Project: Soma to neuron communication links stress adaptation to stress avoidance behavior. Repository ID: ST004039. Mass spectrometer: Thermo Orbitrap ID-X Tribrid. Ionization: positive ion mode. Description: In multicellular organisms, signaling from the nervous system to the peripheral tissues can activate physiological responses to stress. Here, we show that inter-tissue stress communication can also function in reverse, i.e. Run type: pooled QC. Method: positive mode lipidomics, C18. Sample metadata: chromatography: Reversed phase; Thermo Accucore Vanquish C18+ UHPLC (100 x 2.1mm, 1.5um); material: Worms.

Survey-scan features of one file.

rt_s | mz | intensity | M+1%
866 | 460.290 | 1.7e5 | -
866 | 641.515 | 1.6e5 | -
866 | 506.332 | 1.5e5 | -
866 | 699.568 | 1.5e5 | -
866 | 450.306 | 1.5e5 | -
868 | 772.585 | 5.1e5 | 53
868 | 834.598 | 2.9e5 | 60
868 | 446.311 | 1.4e5 | -
869 | 870.669 | 2.4e5 | 63
871 | 850.631 | 7.2e5 | 49
871 | 1488.100 | 6.7e5 | 94
871 | 766.536 | 6.3e5 | 45
871 | 740.559 | 3.2e5 | 51
871 | 756.554 | 3.1e5 | 52
871 | 334.222 | 2.8e5 | -
871 | 392.264 | 2.5e5 | -
871 | 464.285 | 2.5e5 | -
871 | 300.181 | 1.8e5 | -
871 | 1458.090 | 1.4e5 | 119
873 | 728.559 | 8.1e5 | 48
873 | 794.605 | 5.0e5 | 44
873 | 364.233 | 3.8e5 | -
873 | 392.228 | 3.3e5 | -
873 | 1450.085 | 3.3e5 | 74
873 | 764.557 | 2.6e5 | -
873 | 462.306 | 2.2e5 | -
873 | 374.217 | 2.1e5 | -
873 | 352.233 | 2.1e5 | -
873 | 849.601 | 1.7e5 | -
873 | 408.223 | 1.6e5 | -
873 | 341.196 | 1.5e5 | -
874 | 1476.101 | 6.4e5 | 95
874 | 420.259 | 3.8e5 | -
874 | 376.233 | 3.7e5 | 22
874 | 777.611 | 3.5e5 | 39
874 | 288.253 | 3.2e5 | -
874 | 380.228 | 3.1e5 | -
874 | 478.389 | 2.7e5 | 31
874 | 436.254 | 2.6e5 | -
874 | 255.159 | 1.6e5 | -
876 | 784.621 | 1.7e6 | 42
876 | 436.342 | 1.1e6 | 31
876 | 339.289 | 4.0e5 | 29
876 | 390.249 | 3.5e5 | 24
876 | 336.202 | 2.9e5 | -
876 | 790.640 | 2.8e5 | -
876 | 348.202 | 2.1e5 | -
876 | 1438.087 | 2.0e5 | 78
876 | 267.159 | 2.0e5 | -
876 | 348.238 | 2.0e5 | -
876 | 676.528 | 1.9e5 | -
876 | 434.238 | 1.6e5 | -
876 | 494.296 | 1.5e5 | -
877 | 826.632 | 9.5e5 | 57
877 | 805.606 | 9.0e5 | 49
877 | 1464.101 | 7.9e5 | 95
877 | 788.580 | 7.2e5 | 57
877 | 754.535 | 6.0e5 | 44
877 | 413.266 | 5.4e5 | 24
877 | 833.637 | 5.2e5 | 55
877 | 538.313 | 3.3e5 | 41
877 | 408.259 | 3.2e5 | -
877 | 635.544 | 2.5e5 | -
877 | 274.165 | 2.3e5 | -
877 | 810.562 | 2.3e5 | 54
877 | 829.640 | 2.1e5 | 61
877 | 520.302 | 1.9e5 | -
877 | 820.654 | 1.9e5 | -
877 | 422.275 | 1.9e5 | -
877 | 784.584 | 1.7e5 | 64
877 | 325.201 | 1.5e5 | -
877 | 819.658 | 1.4e5 | -
879 | 772.621 | 1.6e6 | 51
879 | 746.606 | 3.1e5 | 41
879 | 808.622 | 2.9e5 | 45
879 | 825.621 | 2.6e5 | -
880 | 646.540 | 5.7e5 | 47
880 | 696.649 | 4.8e5 | 43
880 | 832.654 | 3.8e5 | -
880 | 774.541 | 1.6e5 | 56
883 | 800.665 | 1.1e6 | 45
883 | 800.578 | 9.8e5 | 34
883 | 800.655 | 4.3e5 | -
883 | 530.478 | 4.3e5 | 45
883 | 888.724 | 2.6e5 | 29
883 | 596.525 | 2.5e5 | 42
883 | 917.732 | 2.1e5 | 74
883 | 800.539 | 2.1e5 | 48
883 | 1497.107 | 2.0e5 | -
883 | 800.525 | 1.5e5 | -
885 | 782.569 | 5.5e5 | 37
885 | 811.606 | 5.3e5 | 100
885 | 801.658 | 4.4e5 | -
885 | 1211.410 | 2.3e5 | 169
885 | 901.735 | 2.2e5 | 56
885 | 733.585 | 1.8e5 | -
886 | 684.556 | 3.6e5 | 50
886 | 838.572 | 2.3e5 | 53
888 | 796.582 | 4.6e5 | -
888 | 887.721 | 4.0e5 | -
